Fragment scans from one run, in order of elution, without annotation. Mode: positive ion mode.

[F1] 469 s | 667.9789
117.091 [61%]
244.165 [25%]
325.203 [22%]
357.263 [47%]
365.135 [29%]
401.287 [23%]
659.455 [32%]
665.435 [100%]
666.427 [95%]
667.982 [55%]

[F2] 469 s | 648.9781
117.092 [20%]
118.094 [4%]
146.110 [4%]
175.135 [11%]
204.153 [9%]
233.172 [13%]
291.214 [5%]
337.105 [100%]
338.109 [8%]
647.447 [7%]

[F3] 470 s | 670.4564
175.133 [7%]
186.124 [4%]
215.145 [4%]
311.298 [6%]
331.198 [4%]
365.136 [10%]
667.512 [15%]
667.971 [9%]
668.509 [10%]
670.456 [100%]

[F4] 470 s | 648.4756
117.091 [19%]
157.124 [4%]
166.129 [4%]
175.133 [19%]
204.150 [6%]
233.179 [8%]
291.218 [4%]
337.104 [100%]
338.109 [10%]
645.450 [4%]

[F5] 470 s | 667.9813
117.088 [44%]
357.260 [35%]
401.285 [44%]
659.461 [30%]
665.372 [30%]
665.435 [100%]
665.505 [32%]
665.999 [29%]
666.453 [96%]
667.984 [41%]

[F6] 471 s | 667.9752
117.092 [23%]
186.125 [14%]
215.146 [15%]
233.174 [15%]
273.186 [17%]
365.130 [13%]
401.293 [12%]
665.434 [100%]
666.437 [29%]
667.965 [13%]

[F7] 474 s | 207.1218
124.086 [28%]
148.086 [67%]
150.068 [8%]
160.093 [9%]
165.113 [81%]
166.097 [25%]
167.099 [5%]
207.122 [100%]

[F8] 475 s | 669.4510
186.124 [17%]
340.237 [18%]
365.138 [25%]
407.206 [28%]
659.963 [24%]
666.437 [45%]
667.443 [17%]
667.517 [43%]
667.619 [15%]
669.446 [100%]

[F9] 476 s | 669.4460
186.122 [8%]
325.194 [8%]
365.137 [12%]
407.207 [25%]
617.310 [9%]
666.428 [15%]
666.487 [12%]
667.463 [33%]
667.503 [25%]
669.454 [100%]

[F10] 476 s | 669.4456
115.075 [18%]
325.197 [10%]
365.139 [13%]
407.193 [12%]
407.218 [12%]
666.434 [24%]
666.966 [10%]
667.444 [15%]
667.510 [24%]
669.452 [100%]

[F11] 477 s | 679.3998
117.091 [10%]
175.136 [9%]
204.153 [5%]
337.105 [34%]
338.105 [10%]
365.136 [100%]
366.144 [18%]
508.519 [7%]
677.418 [16%]
679.404 [54%]

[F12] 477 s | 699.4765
117.090 [7%]
157.126 [6%]
253.044 [5%]
540.450 [7%]
604.310 [5%]
687.488 [6%]
692.441 [5%]
697.019 [10%]
697.504 [12%]
699.472 [100%]

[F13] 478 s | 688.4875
115.075 [75%]
117.089 [79%]
175.129 [47%]
215.149 [100%]
233.176 [56%]
291.216 [48%]
479.257 [75%]
633.297 [59%]
685.480 [43%]
688.488 [85%]

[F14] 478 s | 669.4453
87.045 [32%]
115.075 [30%]
117.090 [33%]
365.131 [72%]
665.435 [35%]
666.432 [100%]
666.500 [31%]
666.970 [65%]
667.431 [45%]
667.499 [50%]

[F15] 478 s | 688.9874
101.099 [11%]
117.090 [41%]
175.139 [17%]
233.174 [13%]
273.185 [29%]
349.265 [11%]
497.273 [15%]
531.393 [12%]
686.439 [12%]
687.416 [100%]

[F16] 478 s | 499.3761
87.043 [4%]
293.170 [3%]
457.270 [3%]
459.321 [27%]
460.328 [12%]
483.363 [3%]
496.569 [9%]
497.256 [3%]
497.364 [9%]
499.374 [100%]

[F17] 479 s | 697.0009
81.030 [40%]
117.091 [100%]
302.205 [33%]
313.194 [36%]
395.812 [33%]
447.313 [38%]
459.334 [54%]
505.329 [41%]
688.999 [66%]
697.000 [89%]

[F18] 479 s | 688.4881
99.078 [25%]
117.090 [100%]
175.133 [91%]
186.126 [68%]
233.171 [54%]
244.165 [25%]
291.227 [23%]
447.291 [20%]
685.433 [27%]
685.478 [23%]

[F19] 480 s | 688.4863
81.032 [13%]
117.090 [100%]
175.133 [37%]
186.125 [24%]
215.145 [21%]
244.167 [28%]
273.190 [16%]
371.248 [17%]
497.273 [14%]
685.480 [12%]

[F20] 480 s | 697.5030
87.046 [22%]
117.091 [100%]
175.132 [42%]
186.124 [45%]
215.145 [31%]
688.487 [42%]
688.988 [28%]
694.524 [33%]
695.497 [29%]
697.502 [95%]

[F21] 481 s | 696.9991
117.090 [48%]
175.133 [29%]
186.123 [32%]
215.148 [32%]
273.188 [28%]
293.201 [16%]
331.224 [29%]
389.249 [19%]
621.416 [17%]
697.001 [100%]

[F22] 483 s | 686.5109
117.092 [100%]
175.131 [50%]
186.120 [32%]
215.147 [37%]
233.175 [30%]
273.194 [36%]
331.223 [34%]
389.251 [29%]
563.376 [22%]
679.460 [28%]

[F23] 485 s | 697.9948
117.092 [59%]
175.129 [40%]
185.118 [46%]
244.172 [47%]
688.500 [49%]
688.992 [51%]
695.484 [52%]
695.994 [48%]
696.463 [38%]
698.001 [100%]

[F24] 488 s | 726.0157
117.090 [12%]
175.133 [9%]
233.179 [11%]
621.316 [14%]
723.397 [11%]
723.486 [16%]
723.604 [100%]
724.442 [10%]
724.495 [20%]
726.017 [13%]

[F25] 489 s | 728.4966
117.092 [27%]
175.135 [28%]
273.187 [16%]
313.200 [11%]
724.496 [10%]
724.612 [32%]
725.536 [11%]
725.616 [23%]
726.024 [20%]
728.500 [100%]

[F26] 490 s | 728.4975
117.089 [17%]
244.166 [6%]
273.183 [5%]
724.592 [5%]
724.962 [5%]
725.507 [5%]
725.602 [6%]
726.013 [20%]
726.509 [13%]
728.498 [100%]

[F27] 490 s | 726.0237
117.093 [38%]
175.132 [38%]
233.176 [34%]
621.333 [27%]
723.392 [60%]
723.544 [37%]
723.603 [100%]
724.394 [35%]
724.461 [29%]
726.020 [62%]

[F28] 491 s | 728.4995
117.087 [8%]
175.133 [9%]
186.126 [7%]
244.173 [5%]
717.503 [7%]
725.390 [5%]
725.484 [7%]
726.021 [24%]
726.529 [13%]
728.498 [100%]

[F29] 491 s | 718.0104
99.080 [25%]
115.075 [20%]
117.092 [100%]
118.090 [16%]
175.134 [94%]
186.122 [19%]
233.176 [32%]
244.165 [25%]
273.185 [48%]
679.470 [18%]

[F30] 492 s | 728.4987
117.090 [12%]
215.146 [6%]
273.185 [3%]
302.208 [4%]
718.519 [4%]
724.960 [3%]
725.478 [3%]
726.026 [20%]
726.525 [12%]
728.499 [100%]

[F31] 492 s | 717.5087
115.073 [17%]
117.091 [100%]
175.133 [57%]
186.123 [45%]
215.149 [53%]
233.176 [27%]
273.184 [43%]
291.217 [21%]
331.231 [18%]
679.455 [21%]

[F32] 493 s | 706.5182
117.094 [100%]
137.105 [19%]
146.115 [23%]
175.135 [56%]
204.155 [38%]
233.175 [58%]
365.136 [34%]
703.530 [22%]
703.628 [55%]
704.637 [34%]

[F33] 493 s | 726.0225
117.089 [55%]
175.130 [56%]
186.124 [29%]
717.502 [37%]
722.585 [33%]
723.392 [54%]
723.483 [56%]
723.598 [43%]
724.461 [34%]
726.023 [100%]

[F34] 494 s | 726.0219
99.082 [38%]
117.091 [49%]
175.133 [52%]
186.127 [35%]
722.592 [28%]
723.395 [65%]
723.482 [29%]
724.389 [30%]
724.471 [45%]
726.023 [100%]

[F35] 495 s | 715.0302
81.030 [34%]
99.080 [22%]
117.091 [100%]
175.133 [69%]
186.124 [87%]
215.142 [55%]
389.251 [46%]
447.291 [35%]
563.372 [25%]
711.536 [28%]

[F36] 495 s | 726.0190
117.091 [100%]
175.133 [35%]
186.125 [24%]
233.177 [24%]
244.168 [26%]
302.206 [21%]
389.251 [23%]
723.387 [31%]
724.464 [37%]
726.019 [60%]

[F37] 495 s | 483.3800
97.087 [5%]
338.117 [6%]
465.373 [9%]
479.981 [5%]
480.361 [5%]
480.549 [44%]
481.375 [25%]
481.502 [8%]
481.546 [36%]
483.379 [100%]

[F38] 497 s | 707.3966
115.075 [11%]
117.091 [17%]
166.127 [13%]
175.132 [8%]
204.155 [9%]
233.174 [15%]
365.138 [32%]
651.333 [9%]
705.449 [8%]
707.399 [100%]

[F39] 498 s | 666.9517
81.032 [22%]
87.045 [100%]
175.135 [22%]
229.143 [18%]
599.423 [36%]
663.445 [19%]
664.426 [59%]
664.470 [50%]
665.437 [46%]
666.954 [62%]

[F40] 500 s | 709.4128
99.080 [5%]
117.090 [7%]
175.136 [6%]
337.103 [10%]
365.136 [15%]
366.142 [10%]
653.359 [7%]
654.358 [6%]
707.400 [38%]
709.412 [100%]

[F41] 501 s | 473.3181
249.066 [23%]
305.128 [49%]
306.139 [8%]
361.192 [72%]
362.198 [22%]
363.203 [7%]
417.257 [41%]
418.261 [9%]
471.330 [22%]
473.317 [100%]

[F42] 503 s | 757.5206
117.091 [3%]
175.131 [4%]
186.122 [3%]
215.143 [5%]
244.165 [3%]
365.135 [3%]
447.301 [3%]
755.038 [11%]
755.547 [11%]
757.521 [100%]

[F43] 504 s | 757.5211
117.090 [5%]
175.132 [4%]
186.127 [2%]
215.148 [2%]
233.174 [3%]
302.206 [3%]
365.135 [3%]
755.042 [14%]
755.546 [12%]
757.521 [100%]

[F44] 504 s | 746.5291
117.090 [100%]
175.133 [66%]
186.125 [40%]
215.144 [78%]
233.174 [31%]
244.168 [52%]
273.191 [47%]
291.218 [34%]
302.210 [32%]
744.841 [47%]

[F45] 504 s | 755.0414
81.031 [20%]
117.090 [68%]
175.135 [37%]
447.293 [22%]
563.372 [21%]
737.500 [24%]
746.518 [19%]
752.573 [26%]
753.521 [21%]
755.043 [100%]

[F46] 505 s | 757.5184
175.131 [4%]
215.148 [3%]
244.167 [4%]
273.185 [4%]
447.297 [2%]
563.378 [3%]
754.536 [2%]
755.042 [19%]
755.545 [13%]
757.520 [100%]

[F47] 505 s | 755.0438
117.091 [44%]
186.123 [32%]
215.142 [29%]
233.176 [26%]
273.196 [25%]
302.206 [22%]
447.294 [38%]
505.345 [27%]
737.500 [25%]
755.044 [100%]

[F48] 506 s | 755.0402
115.077 [27%]
117.090 [21%]
175.132 [25%]
447.295 [31%]
505.334 [24%]
563.378 [25%]
621.414 [24%]
737.495 [23%]
752.568 [24%]
755.036 [100%]

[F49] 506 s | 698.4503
81.030 [5%]
87.045 [22%]
203.128 [8%]
287.185 [4%]
337.102 [7%]
675.954 [8%]
695.969 [32%]
696.473 [28%]
696.521 [7%]
698.453 [100%]

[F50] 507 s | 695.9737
87.043 [68%]
99.079 [11%]
101.096 [10%]
229.140 [25%]
371.250 [11%]
417.250 [11%]
675.456 [12%]
693.498 [47%]
694.010 [15%]
695.971 [100%]

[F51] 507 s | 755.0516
115.076 [25%]
117.090 [30%]
175.130 [25%]
186.127 [25%]
233.174 [25%]
244.164 [21%]
360.244 [21%]
505.338 [33%]
679.466 [25%]
755.042 [100%]

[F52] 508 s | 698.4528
87.044 [18%]
115.075 [6%]
175.131 [4%]
203.126 [5%]
229.142 [9%]
258.161 [8%]
337.103 [4%]
695.975 [35%]
696.475 [33%]
698.450 [100%]

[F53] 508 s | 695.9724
87.044 [100%]
175.132 [12%]
203.128 [33%]
233.176 [12%]
675.451 [17%]
675.947 [14%]
692.479 [14%]
693.495 [26%]
693.989 [18%]
695.974 [66%]

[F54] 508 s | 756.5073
99.080 [7%]
117.092 [16%]
186.123 [10%]
233.178 [11%]
272.181 [8%]
369.258 [8%]
505.345 [8%]
622.424 [8%]
754.039 [13%]
756.516 [100%]

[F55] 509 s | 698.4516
87.044 [16%]
145.083 [3%]
200.120 [7%]
229.144 [3%]
258.167 [6%]
695.522 [6%]
695.976 [39%]
696.476 [29%]
696.554 [4%]
698.452 [100%]

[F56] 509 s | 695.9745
87.045 [76%]
175.136 [11%]
200.122 [27%]
258.170 [12%]
287.690 [12%]
675.445 [14%]
693.481 [23%]
693.531 [17%]
694.002 [16%]
695.977 [100%]

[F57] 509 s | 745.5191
115.074 [89%]
117.090 [96%]
157.104 [58%]
175.133 [56%]
186.126 [59%]
214.135 [58%]
389.250 [54%]
743.000 [100%]
743.510 [87%]
745.513 [87%]

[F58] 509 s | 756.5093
214.134 [11%]
215.143 [13%]
244.166 [8%]
365.135 [17%]
445.232 [12%]
563.379 [9%]
746.522 [10%]
754.040 [10%]
754.526 [20%]
756.514 [100%]

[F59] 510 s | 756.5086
117.091 [13%]
244.163 [10%]
365.135 [12%]
445.241 [14%]
505.348 [11%]
747.028 [14%]
753.491 [12%]
754.043 [12%]
754.534 [30%]
756.514 [100%]

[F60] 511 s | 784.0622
81.032 [61%]
117.093 [48%]
159.138 [29%]
233.176 [38%]
244.164 [54%]
331.232 [32%]
466.523 [27%]
781.570 [44%]
782.538 [29%]
784.063 [100%]

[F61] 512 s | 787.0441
87.044 [3%]
117.091 [5%]
302.210 [2%]
588.534 [5%]
750.590 [3%]
784.068 [25%]
784.567 [20%]
785.072 [7%]
785.524 [4%]
787.044 [100%]

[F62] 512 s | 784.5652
117.090 [49%]
175.134 [33%]
233.172 [18%]
273.185 [24%]
291.218 [18%]
389.266 [21%]
621.413 [18%]
750.587 [22%]
781.570 [19%]
784.566 [100%]

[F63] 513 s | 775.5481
117.091 [100%]
175.131 [77%]
184.072 [33%]
186.124 [56%]
215.144 [64%]
233.172 [39%]
244.164 [37%]
273.190 [34%]
291.220 [36%]
447.290 [30%]

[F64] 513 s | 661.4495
99.080 [12%]
177.117 [6%]
233.177 [8%]
235.160 [8%]
309.278 [16%]
331.251 [6%]
650.467 [6%]
658.977 [9%]
659.477 [27%]
661.454 [100%]

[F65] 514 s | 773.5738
117.090 [100%]
175.133 [77%]
186.124 [60%]
215.145 [59%]
233.174 [44%]
244.166 [38%]
302.208 [30%]
505.335 [35%]
563.375 [42%]
621.421 [39%]

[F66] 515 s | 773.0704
99.080 [58%]
117.090 [100%]
175.133 [83%]
186.125 [73%]
215.145 [83%]
233.175 [42%]
244.165 [56%]
273.188 [48%]
302.208 [45%]
563.375 [42%]

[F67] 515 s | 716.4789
87.043 [100%]
99.082 [18%]
117.091 [29%]
145.087 [16%]
200.121 [36%]
203.129 [33%]
215.146 [13%]
229.142 [19%]
262.256 [24%]
287.683 [12%]

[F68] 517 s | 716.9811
87.044 [100%]
117.091 [18%]
200.124 [31%]
203.128 [16%]
229.143 [25%]
233.173 [12%]
258.166 [11%]
262.246 [13%]
365.126 [11%]
715.468 [12%]

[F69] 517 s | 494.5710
87.047 [1%]
101.058 [1%]
149.096 [1%]
149.123 [1%]
163.113 [1%]
271.326 [1%]
399.358 [1%]
492.383 [2%]
492.553 [2%]
494.567 [100%]

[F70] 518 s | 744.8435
117.091 [38%]
313.198 [20%]
505.338 [17%]
679.464 [17%]
737.502 [40%]
741.511 [37%]
742.493 [20%]
742.994 [23%]
743.192 [22%]
744.843 [100%]

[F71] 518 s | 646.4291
115.075 [6%]
117.095 [7%]
206.143 [12%]
337.104 [89%]
643.424 [9%]
643.472 [19%]
643.950 [23%]
644.453 [17%]
644.882 [6%]
646.430 [100%]

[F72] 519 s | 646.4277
117.093 [11%]
157.119 [6%]
206.142 [7%]
215.171 [8%]
235.161 [9%]
337.106 [100%]
413.300 [6%]
643.947 [30%]
644.454 [16%]
646.426 [81%]

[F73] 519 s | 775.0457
117.090 [100%]
175.134 [55%]
215.144 [97%]
244.164 [95%]
273.187 [87%]
302.207 [74%]
389.252 [55%]
563.375 [55%]
771.519 [74%]
772.023 [92%]

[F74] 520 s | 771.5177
117.091 [47%]
186.121 [20%]
215.146 [27%]
244.169 [24%]
273.186 [21%]
505.339 [21%]
563.369 [20%]
769.041 [35%]
769.550 [20%]
771.516 [100%]

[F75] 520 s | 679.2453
337.105 [35%]
338.106 [13%]
357.272 [4%]
365.096 [6%]
365.136 [100%]
366.138 [24%]
367.138 [4%]
677.409 [10%]
677.455 [5%]
677.499 [7%]

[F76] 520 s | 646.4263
81.034 [4%]
157.124 [9%]
175.133 [5%]
206.141 [13%]
337.104 [73%]
477.358 [5%]
643.499 [5%]
643.947 [9%]
644.441 [15%]
646.428 [100%]

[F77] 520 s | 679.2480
337.073 [6%]
337.105 [44%]
338.110 [14%]
365.084 [6%]
365.135 [100%]
366.140 [23%]
367.136 [4%]
508.508 [5%]
677.417 [12%]
677.487 [6%]

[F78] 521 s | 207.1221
83.060 [12%]
124.087 [16%]
125.068 [4%]
148.085 [29%]
149.091 [3%]
165.114 [88%]
166.096 [38%]
167.102 [7%]
192.242 [4%]
207.123 [100%]

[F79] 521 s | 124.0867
123.058 [3%]
123.092 [24%]
123.963 [2%]
124.086 [100%]

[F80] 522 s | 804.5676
101.095 [23%]
117.090 [100%]
166.127 [21%]
175.131 [55%]
215.147 [47%]
233.174 [46%]
244.168 [35%]
273.192 [30%]
302.207 [22%]
429.277 [21%]

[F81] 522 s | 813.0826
117.090 [57%]
175.134 [26%]
186.123 [47%]
215.142 [23%]
233.172 [23%]
331.228 [22%]
337.105 [20%]
563.373 [20%]
809.580 [20%]
813.082 [100%]

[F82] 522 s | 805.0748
87.043 [20%]
101.096 [29%]
115.072 [18%]
117.091 [100%]
175.133 [43%]
215.147 [30%]
233.175 [32%]
244.167 [35%]
302.202 [17%]
447.284 [19%]

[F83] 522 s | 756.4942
87.043 [23%]
175.134 [7%]
200.122 [6%]
203.132 [7%]
337.103 [24%]
338.114 [7%]
733.984 [6%]
754.020 [31%]
754.521 [19%]
756.499 [100%]

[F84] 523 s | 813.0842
117.091 [48%]
175.133 [32%]
302.204 [15%]
337.102 [13%]
554.871 [17%]
563.374 [26%]
805.078 [15%]
810.608 [29%]
811.104 [25%]
813.089 [100%]

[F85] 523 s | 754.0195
87.044 [86%]
117.091 [16%]
337.105 [40%]
338.111 [17%]
365.139 [23%]
733.490 [19%]
750.517 [14%]
751.538 [27%]
752.038 [20%]
754.018 [100%]

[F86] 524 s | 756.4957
87.044 [21%]
88.047 [4%]
200.122 [6%]
229.142 [6%]
258.167 [3%]
337.106 [8%]
733.492 [5%]
754.017 [28%]
754.520 [29%]
756.496 [100%]

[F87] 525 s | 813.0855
117.091 [47%]
175.132 [16%]
244.165 [15%]
273.186 [16%]
447.295 [23%]
505.335 [15%]
563.378 [17%]
621.418 [21%]
737.502 [17%]
813.082 [100%]

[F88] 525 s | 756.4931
87.044 [24%]
200.118 [5%]
203.129 [4%]
337.103 [11%]
365.137 [4%]
445.232 [5%]
733.992 [3%]
754.017 [40%]
754.521 [25%]
756.495 [100%]

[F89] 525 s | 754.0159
87.044 [68%]
203.130 [15%]
229.145 [10%]
337.104 [22%]
338.105 [9%]
733.490 [17%]
733.994 [15%]
751.545 [33%]
752.037 [22%]
754.018 [100%]

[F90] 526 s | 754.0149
81.030 [9%]
87.044 [52%]
203.125 [10%]
229.143 [11%]
258.162 [12%]
337.103 [28%]
733.976 [9%]
751.540 [23%]
752.039 [25%]
754.017 [100%]

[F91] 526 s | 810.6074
99.080 [47%]
117.090 [100%]
175.131 [88%]
389.257 [36%]
447.290 [63%]
505.338 [40%]
563.375 [58%]
621.415 [63%]
679.456 [43%]
737.506 [45%]

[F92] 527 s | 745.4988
87.044 [100%]
117.095 [27%]
186.125 [45%]
203.131 [32%]
229.144 [25%]
302.207 [23%]
737.502 [29%]
743.183 [37%]
743.526 [58%]
743.866 [38%]

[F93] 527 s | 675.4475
117.089 [5%]
206.140 [4%]
235.164 [6%]
337.104 [46%]
338.105 [5%]
365.136 [100%]
366.136 [13%]
672.975 [18%]
673.475 [15%]
675.451 [60%]

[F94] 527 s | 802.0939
115.076 [64%]
117.090 [89%]
175.133 [75%]
186.125 [62%]
215.146 [59%]
244.165 [100%]
273.186 [99%]
447.293 [52%]
505.333 [51%]
621.419 [62%]

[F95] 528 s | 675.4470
87.044 [8%]
99.080 [6%]
157.123 [8%]
337.106 [54%]
338.109 [8%]
365.136 [100%]
366.142 [10%]
672.974 [20%]
673.468 [18%]
675.448 [77%]

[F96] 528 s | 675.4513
157.122 [8%]
206.138 [11%]
235.161 [6%]
337.104 [44%]
338.111 [7%]
365.136 [100%]
366.148 [17%]
672.970 [27%]
673.467 [15%]
675.452 [82%]

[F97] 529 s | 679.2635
157.125 [5%]
337.106 [51%]
338.110 [9%]
365.136 [100%]
366.141 [26%]
675.445 [19%]
675.948 [29%]
676.452 [13%]
676.958 [4%]
677.403 [8%]

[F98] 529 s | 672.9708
87.044 [70%]
157.123 [60%]
294.225 [34%]
652.944 [38%]
669.459 [40%]
669.943 [36%]
670.447 [100%]
670.960 [68%]
671.442 [39%]
672.972 [95%]

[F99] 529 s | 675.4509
99.081 [6%]
157.124 [9%]
195.098 [5%]
337.107 [57%]
338.107 [11%]
365.137 [100%]
672.974 [14%]
673.393 [6%]
673.479 [14%]
675.450 [54%]

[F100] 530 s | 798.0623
87.045 [33%]
99.079 [31%]
108.085 [44%]
115.078 [54%]
117.091 [74%]
175.133 [100%]
233.173 [38%]
794.512 [33%]
795.554 [39%]
798.063 [81%]

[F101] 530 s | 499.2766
101.069 [7%]
190.905 [8%]
476.404 [12%]
495.561 [18%]
496.342 [8%]
496.575 [100%]
497.338 [14%]
497.370 [15%]
497.580 [14%]
499.274 [34%]

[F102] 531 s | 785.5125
87.045 [15%]
229.136 [6%]
233.173 [6%]
261.165 [6%]
287.182 [8%]
316.204 [6%]
762.522 [7%]
783.033 [35%]
783.540 [29%]
785.516 [100%]

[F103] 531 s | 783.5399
87.044 [100%]
175.131 [23%]
203.131 [34%]
337.104 [25%]
762.522 [18%]
763.511 [17%]
779.529 [19%]
780.565 [19%]
781.575 [22%]
783.541 [90%]

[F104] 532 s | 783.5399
87.044 [91%]
117.093 [16%]
203.125 [14%]
229.137 [15%]
233.174 [14%]
762.506 [15%]
763.005 [18%]
780.558 [15%]
781.557 [11%]
783.542 [100%]

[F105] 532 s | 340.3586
83.086 [3%]
97.071 [4%]
125.093 [3%]
163.078 [12%]
167.007 [4%]
214.216 [3%]
249.924 [3%]
338.110 [51%]
338.343 [11%]
340.358 [100%]

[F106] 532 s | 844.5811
117.089 [5%]
337.100 [6%]
365.138 [7%]
389.248 [4%]
841.225 [4%]
841.577 [9%]
841.912 [5%]
842.108 [20%]
842.600 [18%]
844.582 [100%]

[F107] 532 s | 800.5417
87.044 [19%]
117.090 [27%]
175.134 [9%]
233.178 [15%]
505.337 [10%]
737.508 [12%]
797.567 [10%]
798.059 [16%]
798.565 [26%]
800.537 [100%]

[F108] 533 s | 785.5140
87.044 [13%]
99.080 [3%]
200.119 [4%]
203.126 [6%]
258.166 [5%]
287.184 [3%]
762.505 [3%]
783.038 [33%]
783.539 [34%]
785.516 [100%]

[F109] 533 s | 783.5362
87.043 [100%]
203.127 [13%]
229.144 [15%]
762.515 [12%]
763.008 [26%]
763.508 [13%]
780.549 [24%]
781.055 [18%]
781.576 [41%]
783.537 [98%]

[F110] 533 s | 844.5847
117.090 [5%]
175.132 [4%]
337.105 [6%]
365.139 [5%]
447.296 [3%]
563.384 [3%]
841.573 [5%]
842.106 [11%]
842.609 [17%]
844.585 [100%]

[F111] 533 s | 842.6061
117.091 [69%]
175.135 [40%]
186.129 [23%]
233.173 [24%]
273.187 [20%]
337.100 [36%]
365.136 [39%]
563.377 [20%]
839.563 [33%]
842.611 [100%]

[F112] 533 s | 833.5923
115.076 [46%]
117.090 [100%]
157.122 [27%]
175.133 [94%]
215.146 [24%]
233.173 [41%]
244.168 [28%]
273.191 [27%]
389.254 [25%]
829.641 [37%]

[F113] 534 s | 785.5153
87.044 [12%]
175.133 [2%]
200.121 [3%]
203.128 [3%]
258.161 [3%]
287.189 [3%]
763.015 [5%]
783.038 [37%]
783.540 [33%]
785.516 [100%]

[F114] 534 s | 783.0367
87.045 [53%]
258.163 [11%]
337.103 [11%]
762.513 [25%]
763.011 [32%]
763.522 [14%]
779.517 [11%]
780.560 [32%]
781.069 [24%]
783.040 [100%]

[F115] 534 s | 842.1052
87.045 [19%]
117.093 [27%]
175.133 [27%]
233.173 [22%]
337.107 [24%]
737.508 [21%]
833.599 [17%]
839.603 [22%]
839.657 [16%]
842.103 [100%]

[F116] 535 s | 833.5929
99.080 [22%]
117.091 [100%]
175.134 [63%]
215.145 [41%]
233.173 [31%]
244.164 [48%]
273.187 [48%]
291.216 [30%]
302.208 [27%]
505.334 [19%]

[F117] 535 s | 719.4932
87.043 [18%]
99.079 [6%]
157.120 [9%]
207.143 [5%]
215.158 [6%]
235.158 [6%]
322.226 [6%]
717.020 [18%]
717.501 [15%]
719.492 [100%]

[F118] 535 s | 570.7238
81.030 [13%]
117.090 [14%]
157.105 [8%]
283.283 [8%]
310.313 [9%]
312.325 [8%]
370.241 [8%]
568.402 [12%]
568.573 [9%]
570.719 [100%]

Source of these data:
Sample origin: Homo sapiens
MS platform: maXis
Sample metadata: material: feces
Project: Danone fermentation study
MassIVE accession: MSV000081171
